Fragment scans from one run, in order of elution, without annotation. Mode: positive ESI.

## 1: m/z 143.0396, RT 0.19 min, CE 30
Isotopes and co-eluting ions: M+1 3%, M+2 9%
  60.9873: 41
  78.9978: 20
  84.9604: 55
  97.0082: 10
  102.0136: 36
  120.0239: 100

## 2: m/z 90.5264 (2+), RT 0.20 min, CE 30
  56.9657: 100
  58.5054: 6
  67.5107: 17
  72.0814: 5
  72.9379: 13
  73.0486: 4
  76.5159: 5
  79.0186: 10

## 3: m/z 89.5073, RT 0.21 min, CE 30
  56.9657: 9
  72.0452: 100
  72.0816: 5
  72.9379: 9
  73.0485: 4
  87.0047: 7

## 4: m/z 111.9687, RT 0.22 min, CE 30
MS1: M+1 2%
  55.0300: 5
  55.0551: 12
  56.9658: 4
  69.0707: 30
  70.9426: 96
  71.9410: 100
  88.9528: 4
  111.9689: 6

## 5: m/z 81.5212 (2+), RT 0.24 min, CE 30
  53.0396: 10
  56.9657: 63
  59.5220: 18
  60.9587: 6
  63.0072: 29
  64.0150: 5
  65.9944: 66
  71.0298: 40
  79.0549: 100
  79.4962: 4
  94.6493: 5

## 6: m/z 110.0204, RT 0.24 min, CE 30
  67.0551: 4
  68.9829: 4
  72.9379: 5
  77.9995: 19
  87.0047: 100

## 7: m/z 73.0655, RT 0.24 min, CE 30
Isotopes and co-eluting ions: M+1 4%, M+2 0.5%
  52.9563: 2
  53.0030: 5
  53.3858: 2
  55.0187: 3
  55.0551: 15
  60.3881: 2
  71.0296: 2
  73.0656: 100

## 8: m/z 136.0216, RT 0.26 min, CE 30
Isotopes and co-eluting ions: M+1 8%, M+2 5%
  109.0113: 2
  136.0217: 100

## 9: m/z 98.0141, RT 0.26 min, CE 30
  56.9656: 9
  71.9410: 6
  72.9379: 24
  74.9984: 12
  77.9995: 23
  86.0073: 5
  87.0047: 100

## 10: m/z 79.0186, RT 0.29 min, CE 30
  56.9657: 29
  61.0115: 28
  62.0193: 8
  63.9986: 96
  79.0220: 100

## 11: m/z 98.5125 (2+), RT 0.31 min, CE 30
  56.9657: 8
  71.9410: 5
  72.9379: 20
  74.9983: 6
  77.9994: 20
  79.0550: 9
  81.0706: 30
  86.5063: 11
  87.0047: 83
  87.5061: 4
  108.9586: 7
  112.9671: 11
  113.9640: 100
  131.9743: 17

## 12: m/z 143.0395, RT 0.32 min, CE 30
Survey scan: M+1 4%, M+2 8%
  56.9431: 4
  60.9873: 39
  78.9978: 18
  84.9604: 51
  97.0081: 9
  102.0135: 38
  120.0239: 100

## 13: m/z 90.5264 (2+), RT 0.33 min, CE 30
  56.9657: 100
  58.5055: 7
  67.5107: 17
  72.0816: 5
  72.9379: 15
  73.0484: 5
  76.5159: 6
  79.0185: 10

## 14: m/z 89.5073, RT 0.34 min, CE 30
  56.9656: 9
  72.0452: 100
  72.0815: 4
  72.9379: 9
  87.0047: 7

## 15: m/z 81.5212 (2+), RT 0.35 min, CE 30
  53.0395: 17
  56.9657: 64
  59.5220: 5
  60.9585: 6
  63.0072: 19
  65.9944: 56
  67.5107: 8
  71.0300: 44
  79.0550: 100

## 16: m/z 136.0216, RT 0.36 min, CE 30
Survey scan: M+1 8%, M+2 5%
  109.0111: 2
  136.0217: 100

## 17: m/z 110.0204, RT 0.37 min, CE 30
  68.9829: 5
  72.9378: 6
  77.9994: 24
  87.0047: 100
  96.0097: 5

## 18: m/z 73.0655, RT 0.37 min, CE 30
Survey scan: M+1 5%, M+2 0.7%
  53.0030: 4
  55.0188: 3
  55.0551: 14
  57.7676: 2
  58.0423: 3
  60.3480: 1
  63.7284: 1
  67.0125: 2
  68.5865: 2
  73.0656: 100

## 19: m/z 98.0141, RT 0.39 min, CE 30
  56.9430: 4
  56.9656: 8
  71.9410: 7
  72.9379: 22
  74.9983: 11
  77.9995: 22
  87.0047: 100

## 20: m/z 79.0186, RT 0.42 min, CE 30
  56.9656: 19
  61.0115: 29
  62.0193: 8
  63.9986: 95
  79.0219: 100

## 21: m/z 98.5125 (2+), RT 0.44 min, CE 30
  56.9657: 9
  71.9410: 5
  72.9379: 22
  74.9984: 8
  77.9995: 21
  79.0550: 9
  81.0706: 31
  86.5062: 10
  87.0047: 92
  108.9588: 6
  112.9672: 13
  113.9641: 100
  131.9745: 20

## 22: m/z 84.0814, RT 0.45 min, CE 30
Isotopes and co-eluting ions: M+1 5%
  53.0030: 8
  55.0551: 11
  56.9657: 66
  71.9527: 88
  72.0286: 100
  82.0122: 7

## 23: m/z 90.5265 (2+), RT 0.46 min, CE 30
  56.9657: 100
  58.5055: 8
  67.5107: 16
  70.0133: 4
  72.0815: 5
  72.9380: 13
  73.0485: 7
  76.5159: 7
  79.0186: 9

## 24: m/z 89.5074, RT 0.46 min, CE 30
  56.9657: 7
  72.0452: 100
  72.9379: 9
  73.0485: 5
  87.0047: 6

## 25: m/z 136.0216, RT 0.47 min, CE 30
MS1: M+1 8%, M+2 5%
  109.0110: 2
  136.0217: 100

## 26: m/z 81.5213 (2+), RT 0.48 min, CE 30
  53.0394: 17
  56.9657: 59
  58.5057: 5
  59.5220: 5
  60.9586: 5
  62.0247: 6
  63.0074: 30
  65.9944: 77
  67.5109: 8
  71.0299: 46
  75.1108: 4
  79.0550: 100

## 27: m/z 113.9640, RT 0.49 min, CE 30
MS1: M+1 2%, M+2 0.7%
  72.9379: 100
  79.0551: 5
  113.9642: 6

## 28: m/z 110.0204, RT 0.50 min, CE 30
  67.0550: 4
  68.9830: 5
  72.9380: 6
  77.9995: 19
  87.0047: 100

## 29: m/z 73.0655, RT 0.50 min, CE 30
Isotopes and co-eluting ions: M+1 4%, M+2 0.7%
  53.0031: 4
  55.0187: 2
  55.0552: 16
  58.0422: 2
  73.0656: 100

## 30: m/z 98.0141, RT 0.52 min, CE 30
  56.9432: 4
  56.9657: 9
  71.9410: 6
  72.9379: 24
  74.9984: 12
  77.9995: 24
  86.0074: 4
  87.0047: 100

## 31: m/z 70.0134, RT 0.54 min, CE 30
  56.9656: 100

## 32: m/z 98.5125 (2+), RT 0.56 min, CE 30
  56.9657: 9
  71.9409: 5
  72.9379: 21
  74.9984: 7
  77.9995: 18
  79.0549: 10
  81.0706: 27
  86.5062: 10
  87.0047: 80
  108.9586: 5
  112.9670: 15
  113.9641: 100
  131.9745: 19

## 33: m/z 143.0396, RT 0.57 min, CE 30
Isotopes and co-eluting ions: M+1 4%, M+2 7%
  60.9874: 42
  78.9978: 15
  84.9604: 59
  97.0082: 8
  102.0136: 36
  120.0239: 100

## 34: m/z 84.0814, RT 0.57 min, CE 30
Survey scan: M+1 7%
  56.9656: 63
  71.9527: 100
  72.0286: 70
  84.0813: 9

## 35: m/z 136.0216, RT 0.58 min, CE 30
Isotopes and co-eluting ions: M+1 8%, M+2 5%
  109.0111: 2
  136.0217: 100

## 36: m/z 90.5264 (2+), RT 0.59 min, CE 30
  56.9657: 100
  58.5055: 10
  67.5107: 20
  72.0816: 7
  72.9379: 14
  73.0484: 5
  76.5158: 5
  79.0187: 11
  88.0237: 4

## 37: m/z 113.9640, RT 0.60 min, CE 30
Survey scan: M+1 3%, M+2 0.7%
  69.0707: 4
  72.9379: 100
  79.0549: 6
  113.9642: 4

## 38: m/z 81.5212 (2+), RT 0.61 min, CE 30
  53.0394: 17
  56.9657: 63
  59.5220: 16
  60.9586: 6
  63.0072: 20
  65.9944: 79
  67.5107: 7
  71.0300: 37
  79.0550: 100
  128.6193: 4
  162.3509: 4

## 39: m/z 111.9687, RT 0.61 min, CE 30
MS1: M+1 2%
  55.0551: 6
  56.9657: 10
  69.0706: 32
  70.9426: 94
  70.9587: 14
  71.9410: 100
  79.0186: 4

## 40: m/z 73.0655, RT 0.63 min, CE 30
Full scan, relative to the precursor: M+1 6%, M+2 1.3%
  53.0030: 5
  53.4182: 2
  55.0187: 4
  55.0552: 15
  57.0344: 2
  58.3144: 2
  58.9986: 3
  59.5220: 8
  70.3284: 2
  70.8025: 2
  71.0300: 10
  73.0656: 100

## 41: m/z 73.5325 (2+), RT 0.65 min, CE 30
  53.0031: 33
  55.0551: 85
  56.0503: 21
  58.9986: 19
  59.5220: 100
  62.6553: 11
  65.7120: 13
  68.5273: 13
  71.0300: 82
  80.0354: 15
  88.5505: 13
  98.1623: 15
  106.2284: 13
  116.9871: 14
  138.8200: 14

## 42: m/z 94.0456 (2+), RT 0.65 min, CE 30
  59.5220: 11
  62.0246: 14
  71.0299: 100
  71.5304: 13
  72.0286: 6
  80.0351: 9
  82.0145: 6
  100.0249: 4

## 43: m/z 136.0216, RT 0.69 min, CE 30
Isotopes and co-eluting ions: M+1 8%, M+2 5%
  109.0112: 2
  136.0218: 100

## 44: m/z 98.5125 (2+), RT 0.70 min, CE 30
  55.0552: 8
  56.9657: 11
  71.9411: 5
  72.9379: 23
  74.9985: 9
  77.9995: 19
  79.0550: 23
  81.0706: 84
  86.5063: 11
  87.0047: 93
  87.5060: 4
  96.0100: 4
  108.9588: 6
  112.9672: 16
  113.9641: 100
  131.9745: 27

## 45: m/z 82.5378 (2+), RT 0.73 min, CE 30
  58.9986: 5
  59.5220: 20
  62.0247: 13
  71.0299: 100
  71.5307: 12
  80.0352: 12
  100.0248: 7

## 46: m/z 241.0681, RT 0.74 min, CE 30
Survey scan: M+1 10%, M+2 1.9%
  50.9832: 50
  52.9787: 61
  91.9737: 81
  147.0220: 74
  164.9061: 90
  164.9640: 100

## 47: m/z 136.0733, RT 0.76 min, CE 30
  109.0109: 100

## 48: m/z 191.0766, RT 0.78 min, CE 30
  98.0200: 12
  122.9250: 28
  164.9452: 29
  184.0573: 13
  191.0759: 100

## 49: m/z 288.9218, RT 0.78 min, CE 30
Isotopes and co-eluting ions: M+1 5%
  70.9218: 7
  90.9773: 100
  134.1044: 8
  157.1510: 8
  164.9485: 16
  164.9987: 9
  193.1172: 9
  264.9915: 9

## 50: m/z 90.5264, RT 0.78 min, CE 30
  56.9656: 100
  62.9824: 17
  67.0453: 12
  72.0816: 28

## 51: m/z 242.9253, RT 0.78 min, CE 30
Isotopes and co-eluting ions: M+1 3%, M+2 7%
  53.1328: 4
  53.8275: 5
  60.3698: 5
  60.8147: 5
  63.1932: 5
  66.5270: 5
  69.3172: 5
  70.7612: 5
  75.4322: 6
  92.6212: 11
  106.9511: 100
  120.5714: 7
  131.5193: 7
  131.5458: 5
  161.0586: 6
  164.3778: 6
  164.9987: 7

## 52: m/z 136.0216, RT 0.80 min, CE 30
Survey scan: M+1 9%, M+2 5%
  109.0111: 1
  136.0218: 100

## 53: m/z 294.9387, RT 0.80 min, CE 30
  94.1320: 48
  119.0015: 50
  122.0223: 51
  164.8916: 63
  164.9522: 100
  264.7393: 55

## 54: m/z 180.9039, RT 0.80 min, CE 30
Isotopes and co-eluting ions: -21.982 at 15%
  156.8616: 50
  164.8988: 70
  164.9498: 100
  180.9050: 71

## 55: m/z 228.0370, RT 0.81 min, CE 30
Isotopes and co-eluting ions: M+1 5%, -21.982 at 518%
  69.0843: 44
  81.0843: 47
  164.9512: 100
  165.0049: 55
  175.8215: 52
  202.9798: 49

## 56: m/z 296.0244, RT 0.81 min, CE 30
  61.0093: 18
  102.0562: 21
  104.1076: 37
  121.8643: 20
  137.8261: 18
  164.9311: 30
  164.9518: 36
  164.9991: 23
  180.9041: 100
  204.0113: 21

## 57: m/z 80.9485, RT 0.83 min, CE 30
  53.0395: 53
  65.9944: 30
  79.0549: 100
  80.9486: 33

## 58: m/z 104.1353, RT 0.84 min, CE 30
  58.0660: 7
  60.0817: 100

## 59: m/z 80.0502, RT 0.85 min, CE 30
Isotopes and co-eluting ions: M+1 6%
  80.0502: 100
  80.0718: 1

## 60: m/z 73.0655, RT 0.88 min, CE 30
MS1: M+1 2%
  53.0030: 4
  55.0552: 82
  56.0503: 4
  56.0585: 10
  57.0582: 24
  73.0656: 100

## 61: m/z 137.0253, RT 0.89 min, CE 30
  94.0406: 54
  110.0353: 92
  119.0355: 100
  137.0252: 70

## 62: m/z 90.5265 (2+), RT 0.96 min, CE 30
  56.9657: 100
  58.5054: 11
  67.5107: 16
  71.0299: 4
  72.0815: 15
  73.0484: 14
  79.0186: 12

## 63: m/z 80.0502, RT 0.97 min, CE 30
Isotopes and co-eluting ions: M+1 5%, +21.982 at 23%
  53.0395: 3
  56.9656: 1
  61.0115: 1
  63.9986: 3
  80.0502: 100

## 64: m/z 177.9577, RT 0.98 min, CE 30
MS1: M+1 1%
  70.9586: 6
  74.8946: 6
  96.0450: 11
  112.8412: 7
  118.9209: 46
  121.0847: 8
  136.0219: 35
  136.9312: 100
  154.9419: 63
  163.0455: 27
  164.9540: 12
  165.0007: 7
  172.9520: 12

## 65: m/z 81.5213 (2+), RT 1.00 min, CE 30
  53.0396: 14
  55.9943: 5
  56.9657: 57
  58.5057: 8
  63.0072: 13
  65.9944: 44
  67.5109: 6
  71.0299: 29
  75.0460: 5
  79.0549: 100
  112.5070: 6
  115.1935: 7
  140.7760: 6
  148.7766: 6
  159.9910: 6

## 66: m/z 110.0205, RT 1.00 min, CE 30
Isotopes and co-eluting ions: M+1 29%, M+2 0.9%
  72.9379: 6
  74.9983: 4
  77.9995: 19
  87.0047: 100

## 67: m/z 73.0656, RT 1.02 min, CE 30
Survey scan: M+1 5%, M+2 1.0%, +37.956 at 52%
  53.0032: 5
  55.0552: 29
  56.0585: 3
  57.0583: 3
  58.0318: 3
  73.0656: 100

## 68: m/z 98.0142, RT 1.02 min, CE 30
  56.9657: 12
  71.9410: 5
  72.9379: 20
  74.9983: 11
  77.9995: 22
  86.0072: 4
  87.0047: 100

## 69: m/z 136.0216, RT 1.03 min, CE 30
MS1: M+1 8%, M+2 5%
  109.0111: 2
  136.0218: 100

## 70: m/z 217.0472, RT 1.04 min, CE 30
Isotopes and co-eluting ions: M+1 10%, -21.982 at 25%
  51.4426: 73
  53.1633: 64
  68.0172: 69
  72.8477: 84
  72.8820: 67
  84.7793: 72
  103.7969: 71
  155.0053: 100
  180.7592: 88

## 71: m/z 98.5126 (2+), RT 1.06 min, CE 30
  56.9657: 9
  71.9411: 5
  72.9379: 21
  74.9984: 7
  77.9995: 18
  79.0551: 9
  81.0707: 27
  86.5063: 10
  87.0048: 87
  87.5062: 5
  108.9588: 6
  112.9673: 11
  113.9641: 100
  131.9745: 19

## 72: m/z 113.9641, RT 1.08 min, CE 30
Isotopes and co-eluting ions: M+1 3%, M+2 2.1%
  72.9379: 100
  79.0549: 6
  96.0812: 5
  113.9642: 6

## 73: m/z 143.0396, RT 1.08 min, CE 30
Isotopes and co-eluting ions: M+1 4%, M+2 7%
  60.9874: 41
  78.9978: 15
  84.9604: 36
  97.0082: 11
  102.0136: 35
  120.0239: 100

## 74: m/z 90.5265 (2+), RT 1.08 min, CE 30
  56.9657: 100
  58.5054: 7
  67.5107: 14
  70.0134: 6
  72.0815: 7
  72.9379: 7
  73.0486: 4
  79.0186: 13
  88.0240: 4

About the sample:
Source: Homo sapiens
Mass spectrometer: Thermo Q Exactive Orbitrap
Time: 24 h
Material: cultured cells
Strain: 5637 bladder cancer cell line
Method: positive mode, reversed phase
Treatment: normoxia (control)
Sample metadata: sample source: 5637 cells
Data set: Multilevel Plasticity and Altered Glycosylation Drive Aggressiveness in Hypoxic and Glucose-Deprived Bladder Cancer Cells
